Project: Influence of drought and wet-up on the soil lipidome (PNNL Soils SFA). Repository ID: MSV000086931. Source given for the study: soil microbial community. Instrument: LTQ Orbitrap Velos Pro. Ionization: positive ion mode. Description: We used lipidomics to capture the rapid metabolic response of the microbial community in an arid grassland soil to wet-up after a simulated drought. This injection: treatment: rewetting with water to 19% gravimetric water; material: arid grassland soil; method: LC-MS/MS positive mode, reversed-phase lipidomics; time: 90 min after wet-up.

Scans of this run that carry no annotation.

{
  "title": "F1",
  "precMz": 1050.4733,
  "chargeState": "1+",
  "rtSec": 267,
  "moz": [240.926,326.942,345.138,413.215,431.151,499.202,517.193,585.275,603.241,689.298],
  "y": [70,93,53,57,74,63,86,61,100,60]
}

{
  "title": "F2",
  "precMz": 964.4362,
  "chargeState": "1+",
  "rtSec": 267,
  "moz": [241.009,327.020,345.124,431.168,499.288,517.199,603.213,689.273,946.752,947.500],
  "y": [62,83,67,90,58,97,100,87,76,78]
}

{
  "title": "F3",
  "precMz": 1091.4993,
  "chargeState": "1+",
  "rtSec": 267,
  "moz": [590.414,765.625,793.600,879.714,1031.581,1047.076,1047.870,1055.719,1059.734,1073.710],
  "y": [8,8,10,9,14,7,8,17,9,100]
}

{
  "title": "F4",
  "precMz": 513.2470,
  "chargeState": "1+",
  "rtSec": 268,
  "moz": [147.046,153.079,171.061,313.146,331.140,335.187,349.169,445.244,477.293,495.265],
  "y": [7,6,6,5,7,34,36,5,11,100]
}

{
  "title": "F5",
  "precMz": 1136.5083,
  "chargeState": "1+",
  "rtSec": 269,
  "moz": [327.164,345.117,413.136,431.123,499.106,517.147,585.015,603.309,671.216,689.251],
  "y": [78,66,58,73,82,82,95,76,100,75]
}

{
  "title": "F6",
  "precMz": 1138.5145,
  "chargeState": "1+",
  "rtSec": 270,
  "moz": [327.051,413.017,431.224,499.008,500.188,518.187,586.120,604.254,672.283,1120.676],
  "y": [100,68,58,74,54,57,65,55,60,57]
}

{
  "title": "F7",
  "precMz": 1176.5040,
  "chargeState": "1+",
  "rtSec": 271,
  "moz": [905.621,942.042,1109.266,1115.768,1131.561,1133.459,1145.643,1159.645,1160.431,1161.379],
  "y": [15,18,18,23,15,19,20,100,28,15]
}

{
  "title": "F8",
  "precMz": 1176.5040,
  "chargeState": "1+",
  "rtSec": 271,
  "moz": [588.375,1102.436,1107.706,1117.186,1140.784,1144.688,1145.446,1147.548,1158.704,1161.779],
  "y": [11,11,19,12,23,16,12,12,100,10]
}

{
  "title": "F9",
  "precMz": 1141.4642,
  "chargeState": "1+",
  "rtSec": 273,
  "moz": [367.136,453.172,539.209,625.246,711.283,797.318,883.355,969.392,1055.429,1141.464],
  "y": [9,12,16,19,19,16,13,11,11,100]
}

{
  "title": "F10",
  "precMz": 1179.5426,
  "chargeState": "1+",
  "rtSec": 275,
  "moz": [891.527,1106.822,1107.918,1110.431,1119.501,1121.655,1135.770,1143.658,1151.941,1161.686],
  "y": [9,9,11,14,16,19,16,10,10,100]
}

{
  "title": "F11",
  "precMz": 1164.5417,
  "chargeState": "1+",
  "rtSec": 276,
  "moz": [240.873,326.968,345.130,413.135,431.124,499.059,517.292,585.177,603.095,1146.580],
  "y": [56,100,52,54,59,53,46,37,39,47]
}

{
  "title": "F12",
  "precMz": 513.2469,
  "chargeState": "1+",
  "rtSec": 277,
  "moz": [147.000,153.008,171.013,299.138,317.090,331.103,335.155,349.112,477.262,495.264],
  "y": [7,8,7,5,6,6,39,33,14,100]
}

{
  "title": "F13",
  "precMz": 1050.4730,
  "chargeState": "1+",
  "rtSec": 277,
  "moz": [327.077,413.161,431.259,499.277,517.223,585.159,603.294,671.185,689.253,1032.768],
  "y": [48,40,46,41,48,60,53,37,45,100]
}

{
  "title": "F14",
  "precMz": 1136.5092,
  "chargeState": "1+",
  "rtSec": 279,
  "moz": [240.996,327.027,345.177,413.114,431.277,499.216,517.176,585.297,603.175,671.301],
  "y": [63,100,48,75,87,47,71,62,83,59]
}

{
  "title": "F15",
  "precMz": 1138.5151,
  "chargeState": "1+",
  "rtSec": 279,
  "moz": [155.070,156.073,157.075,173.080,241.106,242.110,259.116,327.143,345.152,673.873],
  "y": [100,27,4,4,10,5,2,2,2,2]
}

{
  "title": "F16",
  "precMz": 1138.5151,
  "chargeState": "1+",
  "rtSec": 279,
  "moz": [241.053,327.082,431.308,432.203,499.200,518.359,585.272,604.288,691.428,758.401],
  "y": [71,100,75,73,88,77,70,73,66,64]
}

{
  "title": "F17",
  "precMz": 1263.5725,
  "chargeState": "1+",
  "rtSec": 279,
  "moz": [901.353,931.607,1177.411,1191.645,1219.853,1227.659,1231.731,1235.992,1244.950,1245.767],
  "y": [12,13,12,12,17,18,17,11,13,100]
}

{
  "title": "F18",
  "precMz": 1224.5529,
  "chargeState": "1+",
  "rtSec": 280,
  "moz": [327.004,413.131,431.133,499.033,517.188,585.030,586.197,604.291,672.233,690.321],
  "y": [100,85,85,79,81,83,84,73,97,88]
}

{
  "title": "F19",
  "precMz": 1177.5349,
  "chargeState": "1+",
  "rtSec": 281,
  "moz": [413.398,431.119,437.332,549.539,635.358,1101.602,1105.856,1117.376,1146.705,1159.614],
  "y": [18,18,14,12,19,27,15,18,18,100]
}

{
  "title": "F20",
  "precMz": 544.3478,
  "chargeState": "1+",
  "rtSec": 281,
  "moz": [298.197,346.235,397.286,417.275,445.272,455.236,473.279,499.307,516.337,526.321],
  "y": [3,8,8,4,100,4,7,18,65,19]
}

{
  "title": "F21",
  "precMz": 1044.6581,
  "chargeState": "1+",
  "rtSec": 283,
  "moz": [592.388,643.501,661.428,675.417,679.252,861.562,879.488,1008.636,1026.676,1027.591],
  "y": [4,34,100,6,2,3,6,3,30,3]
}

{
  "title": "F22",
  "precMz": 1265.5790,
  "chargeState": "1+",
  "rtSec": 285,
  "moz": [919.794,929.468,991.612,1118.626,1163.903,1179.517,1221.857,1229.431,1233.784,1247.797],
  "y": [7,8,7,7,10,11,14,10,8,100]
}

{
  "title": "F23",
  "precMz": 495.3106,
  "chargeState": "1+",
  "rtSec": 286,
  "moz": [341.192,393.262,411.259,427.239,437.349,439.152,449.311,459.272,467.324,477.302],
  "y": [4,5,7,4,4,17,4,14,9,100]
}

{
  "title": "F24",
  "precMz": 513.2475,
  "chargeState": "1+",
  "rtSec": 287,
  "moz": [147.027,153.040,171.042,299.075,317.132,331.131,335.175,349.134,477.257,495.217],
  "y": [13,16,15,11,13,8,56,27,7,100]
}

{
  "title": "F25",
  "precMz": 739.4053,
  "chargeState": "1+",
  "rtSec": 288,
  "moz": [581.375,599.351,637.377,665.334,671.409,683.403,703.445,720.634,721.443,739.408],
  "y": [19,43,10,13,85,28,24,24,100,16]
}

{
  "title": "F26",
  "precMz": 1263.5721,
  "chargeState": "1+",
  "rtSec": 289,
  "moz": [720.194,1018.444,1067.686,1194.977,1201.770,1210.559,1217.579,1231.394,1245.112,1245.886],
  "y": [15,17,19,15,16,14,18,21,51,100]
}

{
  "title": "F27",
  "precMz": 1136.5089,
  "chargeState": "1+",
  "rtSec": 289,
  "moz": [241.020,327.056,413.120,431.087,499.167,517.172,603.187,671.269,689.288,1118.634],
  "y": [61,100,72,80,75,99,91,71,72,60]
}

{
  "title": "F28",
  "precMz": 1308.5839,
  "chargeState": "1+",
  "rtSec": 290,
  "moz": [326.941,413.167,431.123,499.083,517.077,585.252,603.318,671.243,689.277,757.188],
  "y": [100,55,97,97,68,94,70,92,65,85]
}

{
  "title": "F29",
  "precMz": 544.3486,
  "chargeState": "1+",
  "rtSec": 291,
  "moz": [298.202,346.180,397.276,417.276,445.264,455.271,473.272,499.358,516.353,526.315],
  "y": [3,9,9,4,100,3,7,16,65,16]
}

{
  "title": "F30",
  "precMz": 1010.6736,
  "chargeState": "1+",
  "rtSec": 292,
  "moz": [558.342,591.451,609.382,627.426,645.550,861.618,879.534,897.559,992.678,993.679],
  "y": [6,3,27,100,3,2,6,2,39,3]
}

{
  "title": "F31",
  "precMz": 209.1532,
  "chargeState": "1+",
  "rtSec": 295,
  "moz": [97.112,119.161,135.159,139.034,153.152,163.158,167.147,173.118,181.141,191.150],
  "y": [5,4,6,17,6,7,4,11,15,100]
}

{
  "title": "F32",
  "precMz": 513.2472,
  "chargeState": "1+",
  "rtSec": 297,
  "moz": [147.044,153.065,171.052,313.116,317.191,331.171,335.189,349.153,477.332,495.266],
  "y": [7,12,9,7,4,20,25,30,10,100]
}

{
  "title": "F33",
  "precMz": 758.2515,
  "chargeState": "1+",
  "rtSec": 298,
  "moz": [515.058,532.085,533.069,600.148,628.142,713.231],
  "y": [15,6,2,100,8,14]
}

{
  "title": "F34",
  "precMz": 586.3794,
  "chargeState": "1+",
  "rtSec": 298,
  "moz": [485.429,518.394,525.308,526.299,527.357,550.436,558.485,567.422,568.426,569.471],
  "y": [2,2,3,4,2,18,4,11,100,3]
}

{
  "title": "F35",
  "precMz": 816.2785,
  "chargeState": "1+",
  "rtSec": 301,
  "moz": [291.015,309.034,381.106,399.096,427.034,545.159,562.572,563.202,681.049,798.518],
  "y": [26,100,8,39,35,11,26,95,18,18]
}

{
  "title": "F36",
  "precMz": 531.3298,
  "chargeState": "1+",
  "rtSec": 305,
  "moz": [429.228,439.363,447.242,461.328,463.260,477.357,479.331,495.312,497.339,513.236],
  "y": [7,8,14,19,8,8,64,20,31,100]
}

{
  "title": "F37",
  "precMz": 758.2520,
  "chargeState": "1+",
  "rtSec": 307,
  "moz": [515.058,532.085,533.069,600.147,628.142,713.231],
  "y": [14,6,2,100,7,14]
}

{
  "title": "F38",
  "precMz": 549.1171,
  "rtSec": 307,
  "moz": [400.093,521.121,521.254,549.117],
  "y": [1,1,6,100]
}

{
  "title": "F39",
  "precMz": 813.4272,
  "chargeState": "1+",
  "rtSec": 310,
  "moz": [551.303,569.341,646.375,662.356,681.390,753.465,767.467,769.469,777.538,795.490],
  "y": [18,6,26,8,6,6,5,18,6,100]
}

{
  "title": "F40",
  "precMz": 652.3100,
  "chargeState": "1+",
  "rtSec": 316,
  "moz": [309.021,378.924,449.142,467.096,477.175,495.101,537.234,565.087,634.403,635.326],
  "y": [42,26,51,57,43,55,30,100,23,9]
}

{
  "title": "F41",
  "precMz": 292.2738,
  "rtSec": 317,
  "moz": [122.142,123.138,229.262,242.265,243.193,244.208,247.208,255.264,273.328,274.321],
  "y": [15,6,2,12,100,11,3,2,30,4]
}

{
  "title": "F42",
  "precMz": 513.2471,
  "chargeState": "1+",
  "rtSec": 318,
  "moz": [147.028,153.044,171.035,317.151,335.177,349.129,442.324,445.264,477.291,495.282],
  "y": [6,5,5,6,41,30,5,7,15,100]
}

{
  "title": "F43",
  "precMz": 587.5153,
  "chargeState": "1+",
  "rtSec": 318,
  "moz": [272.226,290.225,298.223,419.361,519.349,527.282,551.394,568.448,569.383,570.366],
  "y": [14,12,36,18,13,10,13,14,100,13]
}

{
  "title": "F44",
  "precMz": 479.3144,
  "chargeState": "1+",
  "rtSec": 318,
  "moz": [341.189,357.191,377.168,395.234,411.217,421.176,423.220,433.279,443.285,461.272],
  "y": [12,5,6,14,5,15,9,6,7,100]
}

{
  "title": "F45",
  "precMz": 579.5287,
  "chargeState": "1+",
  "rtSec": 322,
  "moz": [290.219,291.198,477.210,493.339,511.309,519.275,521.349,543.424,561.322,562.299],
  "y": [13,12,8,7,20,7,7,17,100,21]
}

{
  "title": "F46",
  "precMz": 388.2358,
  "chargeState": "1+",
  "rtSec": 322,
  "moz": [143.122,159.980,220.002,310.165,326.197,327.338,328.194,340.269,344.320,370.261],
  "y": [2,12,100,3,2,2,40,2,4,7]
}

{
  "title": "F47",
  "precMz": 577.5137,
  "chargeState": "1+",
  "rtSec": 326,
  "moz": [109.101,147.044,288.253,289.257,290.268,309.185,401.195,514.259,521.252,542.253],
  "y": [3,7,27,5,100,9,5,3,4,67]
}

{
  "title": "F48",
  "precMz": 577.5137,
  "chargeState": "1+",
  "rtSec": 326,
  "moz": [288.245,289.280,290.261,509.413,521.315,531.498,541.377,542.302,559.315,560.302],
  "y": [12,2,100,2,3,1,3,6,19,10]
}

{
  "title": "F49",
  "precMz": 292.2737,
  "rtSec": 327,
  "moz": [86.103,87.120,122.096,123.049,242.280,243.171,244.183,247.230,273.201,274.228],
  "y": [2,2,19,8,13,100,13,2,32,5]
}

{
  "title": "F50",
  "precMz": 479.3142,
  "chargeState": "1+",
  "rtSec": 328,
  "moz": [343.240,395.315,397.248,405.275,411.300,423.316,433.338,443.293,451.353,461.314],
  "y": [7,9,4,4,7,11,13,6,5,100]
}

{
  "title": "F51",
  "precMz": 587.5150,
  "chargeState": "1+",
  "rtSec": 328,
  "moz": [298.245,314.076,315.190,419.362,514.378,527.363,529.353,551.308,569.437,570.443],
  "y": [23,14,9,16,12,9,8,14,100,29]
}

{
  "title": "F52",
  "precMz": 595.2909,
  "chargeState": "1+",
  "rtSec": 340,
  "moz": [425.263,517.297,527.372,535.290,559.274,563.379,567.516,576.352,577.454,578.300],
  "y": [13,8,24,54,47,13,11,15,100,8]
}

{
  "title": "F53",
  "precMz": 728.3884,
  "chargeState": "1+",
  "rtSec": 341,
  "moz": [346.120,439.362,465.276,488.216,536.342,558.274,629.316,657.354,700.377,710.436],
  "y": [47,99,42,38,57,64,78,100,58,90]
}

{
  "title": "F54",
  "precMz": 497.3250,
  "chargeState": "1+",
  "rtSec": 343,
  "moz": [109.101,135.117,147.080,343.189,355.190,395.257,411.252,461.305,479.315,497.329],
  "y": [66,41,41,38,41,32,26,88,100,90]
}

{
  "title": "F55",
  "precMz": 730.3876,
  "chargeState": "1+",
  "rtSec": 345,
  "moz": [439.323,616.433,617.392,631.357,659.383,685.446,701.498,702.460,711.524,712.454],
  "y": [47,95,75,38,50,40,91,100,37,84]
}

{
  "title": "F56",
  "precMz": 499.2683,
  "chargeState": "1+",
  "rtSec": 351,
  "moz": [133.053,147.016,153.120,299.134,317.208,335.187,431.252,463.301,481.268,482.369],
  "y": [22,8,5,8,7,33,8,13,100,32]
}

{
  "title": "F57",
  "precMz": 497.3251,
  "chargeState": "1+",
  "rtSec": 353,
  "moz": [147.080,239.091,307.153,339.195,355.190,395.257,423.253,461.305,479.315,497.328],
  "y": [36,100,51,32,48,37,49,62,100,82]
}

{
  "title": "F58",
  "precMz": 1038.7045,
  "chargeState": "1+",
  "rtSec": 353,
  "moz": [296.195,314.207,384.308,394.294,412.307,481.328,566.412,591.387,594.407,609.393],
  "y": [32,35,42,36,30,47,57,49,36,100]
}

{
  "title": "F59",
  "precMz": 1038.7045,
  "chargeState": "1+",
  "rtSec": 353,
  "moz": [558.368,591.486,609.442,627.437,889.786,907.650,994.773,1006.607,1020.692,1021.519],
  "y": [5,3,31,100,4,6,3,4,55,9]
}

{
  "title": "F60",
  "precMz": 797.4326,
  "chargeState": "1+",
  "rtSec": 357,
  "moz": [535.352,536.351,630.423,646.371,665.382,686.348,751.481,753.521,779.455,780.442],
  "y": [20,6,36,7,6,10,7,25,100,8]
}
